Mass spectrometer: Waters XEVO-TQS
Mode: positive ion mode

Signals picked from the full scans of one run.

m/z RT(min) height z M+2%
199.613 6.08 4.6e6 - -
139.241 6.08 4.5e6 - -
98.330 6.08 2.5e6 - -
254.670 6.08 1.7e6 - -
143.722 6.08 1.3e6 - -
316.127 6.08 1.3e6 - -
158.896 6.08 1.2e6 - -
213.057 6.08 1.1e6 - -
143.850 6.08 8.7e5 - -
255.246 6.08 8.4e5 - -
217.091 6.14 1.2e6 - -
507.592 6.19 1.1e6 - -
119.201 6.19 8.3e5 - -
358.697 6.24 1.3e6 - -
180.151 6.24 1.2e6 - -
254.734 6.24 1.2e6 - -
214.402 6.24 8.2e5 - -
200.445 6.29 1.5e6 - -
159.152 6.29 1.5e6 - -
119.137 6.29 1.1e6 - -
146.987 6.29 1.0e6 - -
507.912 6.35 1.6e6 - -
421.752 6.35 6.8e5 - -
147.051 6.40 1.1e6 - -
118.945 6.40 7.8e5 - -
165.170 6.45 8.5e5 - -
119.329 6.45 7.5e5 - -
421.688 6.50 1.4e6 - -
269.074 6.50 7.0e5 - -
422.200 6.56 1.2e6 - -
253.261 6.56 6.9e5 - -
268.946 6.61 7.3e5 - -
278.549 6.61 5.3e5 - -
394.930 6.66 8.9e5 - -
163.697 6.66 7.5e5 - -
270.290 6.66 5.4e5 - -
278.677 6.72 1.4e6 - -
508.232 6.72 1.1e6 - -
514.506 6.72 6.5e5 - -
279.381 6.77 8.5e5 - -
508.040 6.82 1.4e6 - -
508.296 6.82 1.1e6 - -
145.259 6.82 7.8e5 - -
421.624 6.82 5.7e5 - -
422.072 6.87 1.5e6 - -
507.656 6.87 1.1e6 - -
161.520 6.87 8.3e5 - -
164.722 6.87 8.0e5 - -
514.569 6.87 6.8e5 - -
180.023 6.87 6.7e5 - -
466.177 6.87 5.4e5 - -
268.882 6.87 5.4e5 - -
507.976 6.93 1.5e6 - -
279.317 6.93 1.3e6 - -
422.392 6.93 1.1e6 - -
507.464 6.93 9.9e5 - -
298.074 6.93 8.2e5 - -
508.168 6.98 1.2e6 - -
394.802 6.98 9.8e5 - -
422.008 7.03 1.3e6 - -
515.210 7.08 1.0e6 - -
278.613 7.08 5.1e5 - -
508.680 7.08 5.0e5 - -
359.018 7.08 4.0e5 - -
514.890 7.14 8.6e5 - -
395.442 7.14 6.5e5 - -
507.912 7.19 1.3e6 - -
507.400 7.19 5.4e5 - -
269.010 7.24 8.4e5 - -
508.424 7.24 6.5e5 - -
465.985 7.24 5.4e5 - -
432.506 7.24 4.0e5 - -
492.998 7.30 7.6e5 - -
493.062 7.30 6.5e5 - -
358.890 7.30 6.4e5 - -
432.890 7.30 4.7e5 - -
139.177 7.30 4.2e5 - -
508.104 7.35 1.4e6 - -
421.880 7.35 1.4e6 - -
507.528 7.35 1.1e6 - -
465.664 7.35 1.0e6 - -
145.067 7.35 5.3e5 - -
118.945 7.35 4.8e5 - -
508.232 7.40 1.4e6 - -
200.253 7.40 7.0e5 - -
270.034 7.40 6.9e5 - -
268.690 7.40 6.1e5 - -
394.610 7.40 5.6e5 - -
422.520 7.40 5.3e5 - -
465.857 7.40 4.5e5 - -
358.761 7.40 3.8e5 - -
423.160 7.40 3.3e5 - -
507.720 7.45 1.6e6 - -
432.954 7.45 3.7e5 - -
199.613 7.51 5.8e5 - -
119.265 7.51 4.8e5 - -
181.239 7.56 1.8e6 - -
493.190 7.56 1.4e6 - -
515.082 7.56 9.5e5 - -
514.634 7.56 9.4e5 - -
